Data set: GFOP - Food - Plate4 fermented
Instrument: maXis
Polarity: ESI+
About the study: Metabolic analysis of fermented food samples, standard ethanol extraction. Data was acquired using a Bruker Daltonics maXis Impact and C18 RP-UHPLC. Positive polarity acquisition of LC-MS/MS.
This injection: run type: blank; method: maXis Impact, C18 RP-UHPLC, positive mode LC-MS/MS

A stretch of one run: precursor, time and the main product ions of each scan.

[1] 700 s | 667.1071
667.103 (999), 651.446 (152)

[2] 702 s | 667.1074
667.104 (999), 409.265 (58), 651.444 (51), 423.270 (50)

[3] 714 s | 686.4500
686.446 (999), 671.119 (99), 670.776 (62), 481.302 (56), 684.445 (51), 475.288 (50)

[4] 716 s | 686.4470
686.449 (999), 671.122 (69), 683.436 (45), 132.988 (44)

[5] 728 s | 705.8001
705.799 (999), 690.130 (91), 423.258 (58), 626.910 (52)
